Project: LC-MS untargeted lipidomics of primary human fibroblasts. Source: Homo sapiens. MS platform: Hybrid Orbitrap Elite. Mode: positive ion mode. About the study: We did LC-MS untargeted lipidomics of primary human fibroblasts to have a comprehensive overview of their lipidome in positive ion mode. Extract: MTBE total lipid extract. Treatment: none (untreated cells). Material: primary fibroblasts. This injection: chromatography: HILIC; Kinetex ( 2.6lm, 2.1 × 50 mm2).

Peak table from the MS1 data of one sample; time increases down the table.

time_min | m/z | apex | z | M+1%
5.79 | 906.259 | 1.0e4 | - | -
5.79 | 300.202 | 5.2e3 | - | -
5.79 | 249.170 | 4.9e3 | - | -
5.79 | 213.149 | 4.1e3 | - | -
5.81 | 262.921 | 5.7e3 | - | -
5.81 | 202.180 | 5.2e3 | - | -
5.81 | 213.112 | 4.0e3 | - | -
5.82 | 206.243 | 9.9e3 | - | -
5.82 | 252.997 | 5.4e3 | - | -
5.82 | 373.322 | 3.9e3 | - | -
5.83 | 465.376 | 8.2e3 | - | -
5.83 | 248.237 | 5.0e3 | - | -
5.83 | 227.128 | 4.4e3 | - | -
5.83 | 442.400 | 4.3e3 | - | -
5.83 | 268.139 | 3.5e3 | - | -
5.85 | 432.280 | 5.8e3 | - | -
5.85 | 363.172 | 5.1e3 | - | -
5.85 | 221.074 | 4.6e3 | - | -
5.85 | 328.196 | 4.0e3 | - | -
5.85 | 750.558 | 3.9e3 | - | -
5.85 | 209.138 | 3.9e3 | - | -
5.86 | 556.442 | 6.4e3 | - | -
5.86 | 356.191 | 5.5e3 | - | -
5.86 | 358.035 | 4.9e3 | - | -
5.86 | 254.196 | 4.9e3 | - | -
5.86 | 393.291 | 4.8e3 | - | -
5.86 | 352.306 | 4.8e3 | - | -
5.86 | 352.269 | 4.7e3 | - | -
5.88 | 235.154 | 6.3e3 | - | -
5.88 | 456.368 | 6.3e3 | - | -
5.88 | 374.290 | 5.9e3 | - | -
5.88 | 667.643 | 4.5e3 | - | -
5.88 | 304.175 | 3.8e3 | - | -
5.89 | 709.515 | 8.5e3 | - | -
5.89 | 833.241 | 7.8e3 | - | -
5.89 | 284.207 | 4.7e3 | - | -
5.89 | 328.081 | 3.4e3 | - | -
5.90 | 729.590 | 1.6e4 | 1 | 64
5.90 | 313.127 | 9.3e3 | - | -
5.90 | 384.296 | 7.6e3 | - | -
5.90 | 463.316 | 7.2e3 | - | -
5.90 | 309.063 | 7.0e3 | - | -
5.90 | 332.331 | 7.0e3 | - | -
5.90 | 329.193 | 6.1e3 | - | -
5.90 | 359.204 | 5.2e3 | - | -
5.90 | 388.306 | 4.3e3 | - | -
5.92 | 259.152 | 6.7e3 | - | -
5.92 | 364.342 | 6.6e3 | - | -
5.92 | 279.232 | 5.0e3 | - | -
5.92 | 400.342 | 4.6e3 | - | -
5.92 | 540.447 | 3.8e3 | - | -
5.93 | 269.211 | 7.1e3 | - | -
5.93 | 340.212 | 6.7e3 | - | -
5.93 | 235.000 | 6.1e3 | - | -
5.93 | 372.311 | 4.4e3 | - | -
5.93 | 1146.337 | 4.3e3 | - | -
5.93 | 265.165 | 2.8e3 | - | -
5.94 | 400.378 | 1.2e4 | - | -
5.94 | 450.357 | 7.8e3 | - | -
5.94 | 349.201 | 5.5e3 | - | -
5.94 | 360.274 | 3.1e3 | - | -
5.96 | 267.195 | 4.9e3 | - | -
5.96 | 430.352 | 4.7e3 | - | -
5.97 | 284.331 | 4.0e3 | - | -
5.99 | 223.988 | 6.7e3 | - | -
5.99 | 476.306 | 6.3e3 | - | -
5.99 | 313.237 | 5.7e3 | - | -
5.99 | 310.231 | 4.9e3 | - | -
5.99 | 430.389 | 3.9e3 | - | -
5.99 | 344.279 | 3.4e3 | - | -
6.00 | 290.916 | 1.0e4 | - | -
6.00 | 803.500 | 6.8e3 | - | -
6.00 | 612.181 | 4.4e3 | - | -
6.00 | 802.492 | 4.3e3 | - | -
6.00 | 286.238 | 4.3e3 | - | -
6.00 | 358.295 | 4.3e3 | - | -
6.01 | 357.027 | 5.8e3 | - | -
6.03 | 396.314 | 8.0e3 | - | -
6.03 | 297.242 | 6.3e3 | - | -
6.03 | 428.337 | 6.1e3 | - | -
6.03 | 262.921 | 5.6e3 | - | -
6.03 | 252.189 | 5.5e3 | - | -
6.03 | 513.837 | 4.2e3 | - | -
6.03 | 346.032 | 3.9e3 | - | -
6.04 | 271.227 | 5.9e3 | - | -
6.05 | 258.107 | 4.8e3 | - | -
6.07 | 280.092 | 1.1e4 | - | -
6.07 | 834.238 | 5.2e3 | - | -
6.07 | 325.220 | 3.9e3 | - | -
6.07 | 399.322 | 3.9e3 | - | -
6.08 | 350.327 | 6.6e3 | - | -
6.08 | 610.577 | 6.2e3 | - | -
6.08 | 295.227 | 4.9e3 | - | -
6.08 | 243.159 | 4.0e3 | - | -
6.08 | 229.144 | 2.3e3 | - | -
6.10 | 424.363 | 8.0e3 | - | -
6.10 | 639.611 | 7.4e3 | - | -
6.10 | 235.154 | 7.0e3 | - | -
6.10 | 300.202 | 6.8e3 | - | -
6.10 | 386.327 | 6.3e3 | - | -
6.10 | 667.643 | 5.7e3 | - | -
6.10 | 907.261 | 4.7e3 | - | -
6.10 | 400.342 | 4.1e3 | - | -
6.11 | 280.092 | 7.3e3 | - | -
6.11 | 463.316 | 6.3e3 | - | -
6.11 | 386.081 | 4.8e3 | - | -
6.11 | 340.233 | 3.5e3 | - | -
6.12 | 217.107 | 1.2e4 | - | -
6.12 | 400.350 | 7.2e3 | - | -
6.12 | 482.405 | 7.1e3 | - | -
6.12 | 228.195 | 6.9e3 | - | -
6.12 | 313.127 | 5.8e3 | - | -
6.12 | 250.954 | 5.7e3 | - | -
6.12 | 664.624 | 5.6e3 | - | -
6.12 | 312.238 | 5.5e3 | - | -
6.12 | 298.274 | 5.2e3 | - | -
6.12 | 611.184 | 4.4e3 | - | -
6.12 | 450.341 | 4.3e3 | - | -
6.14 | 300.897 | 7.5e3 | - | -
6.14 | 252.997 | 6.5e3 | - | -
6.14 | 360.170 | 6.4e3 | - | -
6.14 | 396.332 | 5.4e3 | - | -
6.14 | 400.306 | 4.5e3 | - | -
6.14 | 277.910 | 4.5e3 | - | -
6.14 | 470.347 | 4.2e3 | - | -
6.14 | 537.165 | 3.9e3 | - | -
6.15 | 400.071 | 7.5e3 | - | -
6.15 | 358.295 | 5.4e3 | - | -
6.15 | 284.207 | 4.4e3 | - | -
6.16 | 218.071 | 8.5e3 | - | -
6.16 | 437.345 | 5.6e3 | - | -
6.16 | 981.278 | 4.2e3 | - | -
6.16 | 1146.335 | 4.2e3 | - | -
6.18 | 906.259 | 8.5e3 | - | -
6.18 | 337.212 | 7.4e3 | - | -
6.18 | 299.889 | 6.6e3 | - | -
6.19 | 352.306 | 7.6e3 | - | -
6.19 | 251.201 | 4.1e3 | - | -
6.20 | 701.430 | 7.7e3 | - | -
6.20 | 427.378 | 6.0e3 | - | -
6.20 | 513.837 | 3.7e3 | - | -
6.22 | 223.989 | 7.8e3 | - | -
6.22 | 224.186 | 5.7e3 | - | -
6.22 | 760.219 | 5.0e3 | - | -
6.22 | 289.085 | 4.1e3 | - | -
6.22 | 452.395 | 3.9e3 | - | -
6.22 | 250.180 | 3.5e3 | - | -
6.23 | 326.378 | 9.2e3 | - | -
6.23 | 388.254 | 8.3e3 | - | -
6.23 | 442.353 | 7.8e3 | - | -
6.23 | 235.154 | 7.0e3 | - | -
6.23 | 310.231 | 6.0e3 | - | -
6.23 | 385.306 | 5.7e3 | - | -
6.23 | 261.131 | 5.4e3 | - | -
6.23 | 215.080 | 5.2e3 | - | -
6.23 | 441.332 | 4.9e3 | - | -
6.23 | 364.342 | 4.8e3 | - | -
6.25 | 228.196 | 1.0e4 | - | -
6.25 | 500.358 | 6.6e3 | - | -
6.25 | 611.183 | 5.5e3 | - | -
6.25 | 369.125 | 5.4e3 | - | -
6.25 | 555.354 | 5.2e3 | - | -
6.26 | 636.592 | 6.5e3 | - | -
6.26 | 212.118 | 6.2e3 | - | -
6.26 | 387.058 | 5.3e3 | - | -
6.26 | 283.227 | 2.3e3 | - | -
6.27 | 363.293 | 1.1e4 | - | -
6.27 | 313.127 | 6.4e3 | - | -
6.27 | 306.135 | 5.9e3 | - | -
6.27 | 212.939 | 4.8e3 | - | -
6.27 | 268.139 | 4.8e3 | - | -
6.27 | 237.185 | 4.3e3 | - | -
6.27 | 310.259 | 3.2e3 | - | -
6.29 | 408.245 | 1.2e4 | - | -
6.29 | 407.206 | 8.6e3 | - | -
6.29 | 295.227 | 7.1e3 | - | -
6.29 | 262.253 | 6.8e3 | - | -
6.29 | 210.134 | 5.7e3 | - | -
6.29 | 244.191 | 5.2e3 | - | -
6.30 | 206.243 | 1.2e4 | - | -
6.30 | 209.138 | 6.7e3 | - | -
6.30 | 356.192 | 5.6e3 | - | -
6.30 | 284.207 | 5.0e3 | - | -
6.30 | 750.558 | 4.3e3 | - | -
6.30 | 470.384 | 3.9e3 | - | -
6.31 | 338.150 | 1.2e4 | - | -
6.31 | 329.194 | 6.7e3 | - | -
6.31 | 416.232 | 6.0e3 | - | -
6.31 | 234.149 | 3.5e3 | - | -
6.31 | 368.243 | 2.6e3 | - | -
6.33 | 363.172 | 7.3e3 | - | -
6.33 | 685.203 | 6.2e3 | - | -
6.33 | 514.373 | 5.7e3 | - | -
6.33 | 259.152 | 5.2e3 | - | -
6.33 | 456.368 | 5.0e3 | - | -
6.33 | 398.363 | 4.9e3 | - | -
6.33 | 249.170 | 4.2e3 | - | -
6.33 | 292.285 | 3.1e3 | - | -
6.34 | 372.347 | 1.1e4 | - | -
6.34 | 332.139 | 1.0e4 | - | -
